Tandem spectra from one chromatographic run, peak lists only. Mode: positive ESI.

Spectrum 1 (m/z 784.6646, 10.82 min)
(309.278 100), (310.281 24), (311.287 4), (423.364 4)

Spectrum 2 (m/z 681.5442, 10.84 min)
(175.145 5), (189.171 5), (198.126 4), (201.086 6), (206.195 5), (208.174 4), (225.112 5), (227.179 5), (233.186 10), (240.122 5), (256.159 4), (256.264 4), (257.233 8), (262.255 8), (301.253 5), (313.222 5), (365.321 5), (372.191 5), (377.277 5), (383.328 6), (385.223 5), (405.351 6), (411.363 5), (423.365 100), (424.363 29), (425.372 7), (509.281 6), (567.313 11), (571.532 5), (591.433 5), (597.949 6), (647.466 14), (651.496 5), (679.482 20), (679.587 5), (679.639 5)

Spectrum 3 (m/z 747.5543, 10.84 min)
(198.092 5), (210.120 5), (217.156 5), (241.200 7), (289.184 6), (305.106 5), (325.200 6), (327.268 6), (331.220 5), (339.188 7), (344.238 5), (405.347 9), (407.130 5), (423.361 31), (424.357 8), (438.352 6), (439.198 7), (439.363 5), (453.223 12), (454.219 6), (461.344 5), (475.307 5), (565.344 59), (566.340 7), (578.351 5), (579.357 17), (580.365 5), (618.456 9), (645.487 6), (691.485 100), (692.480 26), (705.556 6), (731.558 9), (744.528 5), (745.537 43), (747.555 23)

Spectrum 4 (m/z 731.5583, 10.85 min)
(183.173 4), (184.122 5), (189.160 5), (191.204 5), (203.179 7), (205.124 4), (233.150 4), (246.112 4), (247.129 8), (269.189 4), (287.227 4), (293.208 4), (303.127 4), (307.191 5), (309.212 6), (337.242 4), (339.305 4), (394.367 4), (405.357 4), (406.352 5), (407.367 8), (411.363 7), (417.368 4), (423.318 4), (423.360 14), (424.365 6), (459.321 8), (460.328 4), (475.314 4), (511.176 4), (692.503 4), (694.628 4), (727.498 5), (728.488 9), (729.541 62), (731.557 100)

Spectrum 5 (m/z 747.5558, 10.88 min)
(177.160 2), (180.147 2), (229.155 2), (244.144 2), (257.247 2), (265.176 5), (274.230 4), (279.080 5), (289.215 2), (305.099 4), (307.191 4), (405.351 6), (408.378 2), (411.321 2), (415.289 2), (423.363 5), (437.337 2), (439.286 2), (453.216 4), (459.345 4), (491.322 6), (565.341 15), (566.351 4), (579.359 10), (659.489 3), (688.536 2), (691.485 37), (692.483 4), (704.565 2), (730.536 2), (731.563 3), (743.548 2), (744.574 2), (745.539 16), (745.631 2), (747.549 100)

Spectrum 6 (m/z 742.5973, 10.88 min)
(187.157 8), (195.178 9), (203.138 7), (211.140 8), (219.176 9), (236.200 8), (242.203 9), (245.188 7), (251.197 7), (271.207 9), (273.220 100), (274.226 30), (289.213 17), (301.217 11), (306.279 10), (309.163 8), (315.236 45), (325.216 19), (337.276 13), (343.227 32), (344.232 14), (349.203 8), (369.281 8), (401.316 8), (423.367 35), (424.366 16), (433.315 11), (451.321 14), (453.337 24), (454.347 8), (471.313 11), (504.420 8), (578.528 7), (599.502 45), (600.507 26), (740.549 8)

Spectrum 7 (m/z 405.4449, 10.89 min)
(174.130 11), (179.182 12), (187.149 8), (189.162 14), (197.128 9), (199.148 9), (200.153 13), (201.162 13), (203.179 100), (204.188 12), (205.194 7), (211.149 8), (215.183 11), (217.193 31), (226.165 9), (227.179 15), (229.193 9), (239.176 19), (241.197 8), (243.209 7), (255.208 16), (256.216 19), (257.211 8), (265.072 8), (267.206 9), (269.228 60), (281.218 9), (284.250 7), (285.272 10), (297.264 10), (323.278 13), (334.148 18), (339.239 7), (364.309 9), (376.224 10), (403.408 17)

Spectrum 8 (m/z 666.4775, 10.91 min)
(185.140 5), (203.190 5), (211.091 16), (225.114 20), (239.065 4), (246.242 6), (319.295 5), (343.298 4), (370.312 4), (383.263 5), (423.361 4), (424.363 6), (552.317 4), (586.551 4), (631.468 7), (632.465 6), (633.449 100), (634.450 87), (635.459 8), (635.499 6), (663.506 4), (664.514 5), (664.550 8), (666.479 41)

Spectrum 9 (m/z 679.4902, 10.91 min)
(167.994 9), (202.180 12), (225.114 11), (239.091 10), (254.133 10), (263.235 9), (267.124 10), (269.235 12), (287.274 14), (295.238 10), (296.269 13), (345.275 14), (377.336 17), (395.362 11), (397.347 12), (403.332 12), (417.383 15), (421.341 13), (423.377 11), (425.368 12), (443.027 10), (562.512 9), (567.367 10), (577.329 13), (594.260 10), (607.397 11), (647.459 100), (648.289 10), (648.467 67), (649.471 14), (675.503 15), (676.497 97), (676.557 18), (677.412 21), (677.505 42), (679.495 100)

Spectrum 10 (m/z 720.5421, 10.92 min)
(189.091 6), (201.026 7), (201.161 7), (227.178 7), (270.231 9), (324.150 10), (407.362 7), (411.361 11), (421.344 6), (423.362 36), (424.362 11), (425.361 7), (436.276 8), (437.340 20), (439.361 8), (453.222 14), (461.301 12), (496.282 9), (498.374 7), (548.393 6), (577.479 6), (577.514 17), (578.522 7), (579.357 24), (580.362 16), (608.415 56), (609.415 13), (687.499 6), (704.493 8), (705.503 35), (706.510 15), (716.475 6), (717.520 12), (717.561 11), (718.543 13), (720.540 100)

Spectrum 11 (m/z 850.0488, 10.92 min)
(196.082 5), (211.133 5), (213.158 5), (225.044 5), (309.225 6), (335.185 6), (344.989 8), (346.207 6), (355.062 5), (359.025 5), (361.254 6), (371.200 5), (375.240 6), (403.247 5), (437.335 12), (443.363 5), (454.308 5), (477.232 5), (483.365 6), (535.392 6), (552.437 5), (553.144 5), (579.359 13), (691.479 5), (705.503 30), (706.508 31), (714.385 5), (720.562 7), (721.528 6), (748.538 5), (801.455 5), (807.999 100), (809.007 17), (814.548 5), (831.632 9), (832.650 10)

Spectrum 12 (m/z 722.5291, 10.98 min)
(189.163 5), (223.118 5), (233.158 5), (240.154 6), (262.151 5), (267.215 6), (327.080 12), (362.287 5), (381.205 6), (407.374 7), (421.351 6), (423.359 15), (424.363 6), (437.344 21), (453.215 27), (454.225 10), (548.388 7), (563.410 5), (565.339 7), (577.336 5), (578.529 11), (579.359 45), (580.369 25), (580.498 5), (608.414 12), (609.422 10), (703.478 16), (705.498 100), (706.501 41), (706.783 5), (707.496 7), (719.525 12), (719.580 64), (720.545 24), (720.587 34), (722.528 8)

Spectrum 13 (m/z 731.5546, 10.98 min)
(175.155 5), (178.163 5), (183.097 5), (201.164 9), (229.212 6), (233.154 7), (241.197 6), (247.204 5), (249.147 6), (281.054 5), (307.185 12), (325.288 5), (367.141 5), (376.312 6), (380.303 7), (383.239 6), (405.357 6), (409.372 7), (423.364 14), (437.338 20), (438.341 7), (439.356 6), (456.371 5), (459.328 9), (471.157 5), (476.332 6), (513.427 6), (579.367 5), (678.551 5), (692.010 5), (715.599 5), (727.483 9), (728.487 51), (729.488 20), (729.536 43), (731.560 100)

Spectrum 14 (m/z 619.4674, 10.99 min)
(181.083 4), (201.162 4), (210.106 6), (211.092 32), (212.101 3), (232.212 7), (305.141 5), (309.259 4), (336.343 4), (337.285 5), (343.267 3), (362.334 3), (363.350 5), (395.366 4), (405.347 14), (406.374 6), (423.363 23), (424.359 5), (469.256 4), (504.461 3), (515.445 4), (523.338 4), (540.012 4), (557.446 3), (568.485 5), (577.441 4), (579.446 4), (580.474 3), (585.397 3), (585.448 4), (599.519 7), (616.496 5), (616.586 5), (617.470 15), (617.639 4), (619.475 100)

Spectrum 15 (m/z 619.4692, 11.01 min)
(177.091 6), (182.087 10), (183.057 8), (209.078 13), (211.095 43), (212.097 7), (242.200 4), (282.281 13), (284.248 7), (309.266 18), (341.290 8), (361.266 9), (397.366 8), (405.365 12), (417.320 5), (423.364 13), (424.374 9), (425.734 9), (433.374 7), (435.271 6), (443.295 9), (465.413 12), (485.256 4), (533.351 10), (540.008 7), (543.494 8), (549.391 11), (553.994 4), (582.473 7), (597.223 13), (615.835 5), (616.527 4), (617.419 14), (617.483 13), (617.540 8), (619.466 100)

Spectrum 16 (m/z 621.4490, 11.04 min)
(179.072 15), (183.059 61), (195.102 16), (209.076 14), (211.090 12), (213.112 12), (217.025 11), (229.156 22), (245.119 13), (269.223 30), (287.143 15), (310.313 11), (313.245 12), (336.339 13), (337.330 11), (341.310 17), (343.211 13), (405.343 16), (407.376 11), (423.361 63), (424.372 18), (459.499 11), (461.380 14), (466.393 10), (530.565 11), (543.521 10), (561.960 11), (589.455 12), (617.511 10), (618.447 16), (618.478 16), (618.624 11), (619.420 12), (619.494 51), (619.606 15), (621.456 100)

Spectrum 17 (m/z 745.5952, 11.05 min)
(217.156 2), (233.153 2), (237.154 2), (245.225 2), (255.208 2), (274.270 2), (293.211 3), (305.094 2), (307.195 2), (309.280 5), (310.283 2), (311.150 2), (311.288 2), (325.197 2), (326.259 2), (395.366 2), (407.362 4), (423.362 3), (439.331 2), (445.341 4), (461.343 2), (463.354 2), (575.400 2), (589.429 2), (600.496 2), (605.417 5), (645.492 3), (659.502 3), (691.483 2), (709.578 2), (729.526 2), (729.557 3), (741.673 2), (743.519 3), (743.552 4), (745.597 100)

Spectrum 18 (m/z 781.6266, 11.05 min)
(184.071 27), (233.150 22), (244.135 40), (245.141 17), (246.150 18), (264.167 12), (272.131 16), (290.138 87), (301.226 12), (309.277 51), (310.281 26), (316.117 21), (318.133 17), (319.136 15), (324.136 12), (336.143 100), (337.148 13), (354.151 12), (423.328 19), (423.371 26), (424.352 14), (437.340 42), (438.333 13), (466.314 17), (521.424 14), (614.391 13), (720.534 14), (727.501 19), (746.573 14), (751.536 16), (777.592 16), (778.578 29), (778.635 15), (779.495 14), (779.567 66), (779.609 39)

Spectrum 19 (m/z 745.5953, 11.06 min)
(181.121 2), (189.163 2), (203.180 2), (211.130 2), (223.132 2), (255.130 3), (273.155 2), (293.222 2), (303.198 2), (307.185 2), (309.274 3), (310.278 3), (311.150 4), (311.293 2), (353.141 2), (365.274 2), (383.145 2), (405.355 3), (406.347 2), (417.274 2), (423.359 4), (437.338 2), (445.346 4), (461.336 2), (470.329 2), (575.414 2), (605.427 3), (617.446 2), (675.501 2), (691.482 3), (705.545 2), (707.550 3), (741.503 2), (743.526 4), (743.577 5), (745.594 100)

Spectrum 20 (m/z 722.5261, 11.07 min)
(267.190 4), (327.078 5), (423.361 28), (424.366 7), (453.219 19), (454.225 5), (579.360 45), (580.359 16), (581.358 6), (703.483 8), (705.501 100), (706.501 41), (707.507 13), (719.518 5), (719.574 8), (720.562 7), (720.611 5)

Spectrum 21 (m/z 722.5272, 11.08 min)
(405.351 4), (423.363 16), (424.367 5), (453.216 24), (454.224 5), (579.358 51), (580.361 32), (581.362 5), (703.489 5), (704.498 4), (705.500 100), (706.501 41), (707.511 9), (719.518 7), (719.578 7), (720.532 8), (720.581 6)

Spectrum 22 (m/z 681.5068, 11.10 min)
(203.177 14), (204.179 15), (209.115 33), (210.150 13), (221.046 22), (227.206 12), (239.057 19), (241.139 54), (242.141 16), (245.093 13), (255.153 16), (272.184 18), (295.206 15), (335.234 16), (366.253 17), (380.331 18), (405.345 13), (423.361 13), (450.203 14), (520.381 15), (551.329 14), (579.394 13), (607.379 13), (647.468 35), (647.560 12), (649.522 15), (650.512 17), (663.499 100), (663.638 12), (664.505 65), (665.514 13), (678.516 29), (679.185 12), (679.488 40), (679.531 62), (679.591 17)

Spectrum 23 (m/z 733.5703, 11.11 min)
(177.168 4), (203.179 5), (207.175 4), (295.238 5), (307.188 6), (309.211 6), (311.220 7), (335.233 4), (419.328 6), (423.357 22), (425.364 4), (437.347 6), (439.358 5), (440.356 5), (461.342 6), (462.345 6), (501.255 4), (565.343 7), (579.362 4), (691.488 5), (700.508 5), (729.540 10), (730.488 12), (730.544 13), (731.499 10), (731.560 100), (733.566 58)

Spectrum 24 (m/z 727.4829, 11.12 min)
(175.146 1), (191.184 2), (209.189 4), (227.142 1), (233.154 1), (237.224 4), (267.211 1), (307.188 3), (381.305 1), (417.371 2), (418.378 2), (423.362 2), (435.383 3), (437.341 2), (439.364 1), (445.405 3), (453.225 1), (453.337 1), (454.224 3), (454.400 1), (463.420 2), (464.417 1), (469.327 1), (481.423 2), (561.500 1), (580.369 3), (581.369 2), (685.447 1), (706.506 6), (707.514 5), (708.524 1), (709.533 1), (724.549 1), (725.478 4), (725.553 2), (727.482 100)

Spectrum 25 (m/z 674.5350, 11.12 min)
(177.159 7), (185.129 4), (187.143 10), (191.180 15), (199.146 7), (202.162 4), (203.176 11), (217.158 38), (217.203 11), (218.200 6), (219.174 14), (242.201 5), (255.208 8), (256.212 4), (259.200 5), (262.222 5), (267.121 8), (267.210 11), (270.229 4), (285.226 9), (286.223 6), (297.254 6), (299.237 5), (314.249 4), (323.267 4), (327.266 17), (339.269 10), (405.349 100), (406.355 25), (407.358 5), (408.365 6), (423.362 57), (424.366 21), (425.376 5), (607.469 8), (613.490 6)

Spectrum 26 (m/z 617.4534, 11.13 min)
(181.087 17), (209.077 34), (210.088 11), (210.113 11), (211.094 7), (228.193 11), (237.086 7), (255.203 13), (258.229 7), (278.288 6), (307.261 13), (381.268 7), (407.378 12), (411.397 11), (417.333 7), (461.335 8), (482.942 10), (503.346 9), (504.330 8), (578.541 11), (599.370 9), (603.455 10), (603.543 5), (613.572 7), (614.527 6), (614.575 8), (615.476 7), (615.538 11), (617.451 100)

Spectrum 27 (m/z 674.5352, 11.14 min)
(189.165 8), (191.180 12), (199.148 8), (201.163 7), (203.130 4), (215.181 4), (217.158 40), (217.193 14), (218.193 5), (219.172 12), (220.181 5), (267.119 12), (267.212 11), (269.227 5), (270.229 4), (285.222 8), (286.225 5), (295.242 5), (297.257 11), (298.264 8), (309.259 13), (327.267 15), (335.274 5), (405.351 100), (406.355 30), (407.361 8), (423.363 69), (424.363 29), (425.371 4), (607.473 5), (608.467 4), (613.501 6), (647.459 5)

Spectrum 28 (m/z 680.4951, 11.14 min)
(225.108 7), (647.465 100), (648.468 45), (649.470 11), (680.495 50)

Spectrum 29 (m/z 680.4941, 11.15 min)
(225.111 9), (647.463 100), (648.470 48), (649.468 10), (680.493 50)

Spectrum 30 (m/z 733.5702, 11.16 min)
(177.130 4), (205.159 4), (215.185 7), (217.158 6), (227.149 4), (233.151 5), (245.031 4), (293.212 5), (297.168 6), (309.199 17), (311.237 4), (334.270 4), (408.374 4), (411.363 5), (423.360 38), (424.367 13), (457.368 4), (461.334 6), (518.372 4), (579.371 8), (612.553 5), (675.487 11), (691.472 6), (730.551 11), (730.607 4), (731.458 5), (731.555 100), (731.675 5), (733.570 54)

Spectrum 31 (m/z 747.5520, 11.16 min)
(189.167 1), (209.193 1), (233.155 4), (234.156 2), (255.137 25), (256.142 12), (257.152 28), (258.152 5), (259.165 2), (273.144 3), (275.164 6), (288.130 6), (289.135 1), (293.212 1), (305.101 1), (315.243 1), (321.203 1), (337.162 1), (397.318 1), (409.370 1), (423.320 1), (423.364 1), (453.211 3), (453.331 2), (461.348 2), (491.318 1), (515.407 3), (579.359 5), (580.365 1), (617.429 1), (691.494 2), (705.503 14), (706.501 4), (743.568 2), (745.586 15), (747.554 100)

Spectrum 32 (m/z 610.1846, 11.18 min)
(221.085 5), (222.085 4), (225.042 8), (239.096 34), (240.102 5), (266.999 20), (267.994 4), (268.988 4), (281.053 12), (283.046 5), (285.011 41), (286.013 12), (287.007 5), (299.061 39), (301.061 5), (303.021 5), (326.967 7), (344.976 9), (355.070 100), (356.069 29), (357.068 14), (358.069 5), (373.084 9), (400.981 14), (401.983 5), (402.983 9), (415.036 9), (416.037 4), (417.030 7), (418.995 18), (419.998 6)

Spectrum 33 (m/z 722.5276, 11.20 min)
(327.077 5), (453.218 19), (454.220 10), (579.361 57), (580.363 16), (581.365 5), (705.502 100), (706.504 39), (707.513 10)

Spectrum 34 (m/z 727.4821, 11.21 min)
(243.206 1), (273.187 1), (304.183 1), (355.268 1), (417.311 1), (421.344 5), (422.348 2), (423.360 1), (435.323 1), (437.307 1), (439.361 1), (453.214 1), (454.217 1), (455.228 1), (580.364 2), (581.370 1), (674.384 1), (706.504 3), (707.504 2), (708.517 1), (724.554 1), (725.464 2), (725.564 1), (727.482 100)

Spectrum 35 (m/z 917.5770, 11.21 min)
(217.103 12), (218.087 5), (225.197 4), (276.196 4), (279.234 5), (307.265 4), (416.194 5), (426.373 4), (497.199 5), (503.244 4), (552.272 8), (565.274 5), (566.264 5), (579.258 40), (580.269 25), (607.292 5), (608.265 6), (638.282 6), (639.285 100), (640.282 34), (789.997 5), (799.565 5), (800.556 5), (815.543 5), (857.560 6), (858.576 8), (859.583 5), (885.569 10), (886.552 5), (903.555 11), (904.563 7), (913.676 7), (914.705 5), (915.709 9), (917.583 81)

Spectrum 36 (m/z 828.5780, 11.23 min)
(188.112 19), (218.108 19), (228.122 26), (229.126 17), (298.270 18), (309.270 21), (311.251 17), (317.087 17), (329.123 20), (329.196 16), (348.197 19), (367.278 16), (407.363 14), (408.374 22), (411.361 19), (423.358 41), (431.306 14), (452.354 20), (458.266 15), (503.352 18), (547.863 19), (579.358 16), (599.449 18), (653.417 18), (703.334 15), (705.502 100), (706.507 69), (707.503 33), (708.521 21), (757.563 26), (761.615 19), (774.553 18), (784.615 15), (789.554 14), (797.563 16), (825.195 17)

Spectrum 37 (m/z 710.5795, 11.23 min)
(175.147 7), (189.162 7), (199.108 5), (223.147 5), (240.159 5), (244.157 6), (283.243 5), (325.216 6), (337.289 5), (345.192 5), (410.281 5), (421.284 5), (421.346 100), (422.348 23), (423.359 5), (437.342 40), (438.349 11), (439.352 33), (440.203 5), (440.364 11), (453.220 9), (453.334 13), (454.212 4), (455.346 14), (565.341 8), (580.360 10), (581.365 10), (599.499 7), (631.478 5), (691.488 17), (691.566 44), (692.572 16), (693.579 15), (707.513 9), (707.589 5), (708.515 7)

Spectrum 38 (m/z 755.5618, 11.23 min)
(191.177 8), (193.190 7), (225.043 28), (247.135 8), (265.197 9), (281.050 13), (282.054 8), (295.224 7), (299.060 75), (300.065 11), (333.206 41), (341.016 24), (344.973 11), (355.074 53), (359.030 30), (360.029 11), (405.353 13), (407.359 10), (409.342 9), (411.387 12), (415.035 42), (421.343 16), (423.362 12), (429.094 14), (437.333 11), (439.361 11), (442.372 8), (461.338 14), (532.051 7), (620.393 8), (703.616 7), (706.525 13), (707.521 8), (751.574 11), (753.571 11), (755.555 100)

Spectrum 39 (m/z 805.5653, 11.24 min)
(191.183 16), (205.190 14), (215.177 15), (239.188 18), (249.147 16), (275.157 20), (279.069 13), (279.120 14), (311.306 25), (321.259 14), (323.186 15), (338.236 15), (349.263 18), (367.214 23), (423.377 18), (499.098 14), (504.599 14), (514.353 14), (521.339 16), (604.461 22), (605.444 17), (620.478 20), (633.265 13), (705.510 27), (706.486 13), (733.580 17), (746.404 18), (747.565 15), (769.541 15), (771.525 19), (773.584 29), (775.615 20), (784.377 18), (801.591 33), (802.528 15), (803.592 100)

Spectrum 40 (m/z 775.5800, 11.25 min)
(189.156 8), (198.139 7), (202.074 7), (207.174 7), (233.122 9), (269.236 9), (297.276 9), (298.279 9), (309.236 9), (309.273 22), (335.214 14), (337.228 12), (349.237 8), (355.064 9), (355.224 7), (365.201 10), (374.151 8), (377.333 8), (407.293 8), (437.340 18), (461.333 8), (479.348 10), (550.401 8), (579.358 12), (625.885 10), (705.501 18), (710.486 10), (730.594 14), (757.573 8), (761.565 10), (772.565 11), (773.516 9), (773.574 49), (773.670 7), (774.074 14), (775.580 100)

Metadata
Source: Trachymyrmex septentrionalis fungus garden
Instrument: maXis
Study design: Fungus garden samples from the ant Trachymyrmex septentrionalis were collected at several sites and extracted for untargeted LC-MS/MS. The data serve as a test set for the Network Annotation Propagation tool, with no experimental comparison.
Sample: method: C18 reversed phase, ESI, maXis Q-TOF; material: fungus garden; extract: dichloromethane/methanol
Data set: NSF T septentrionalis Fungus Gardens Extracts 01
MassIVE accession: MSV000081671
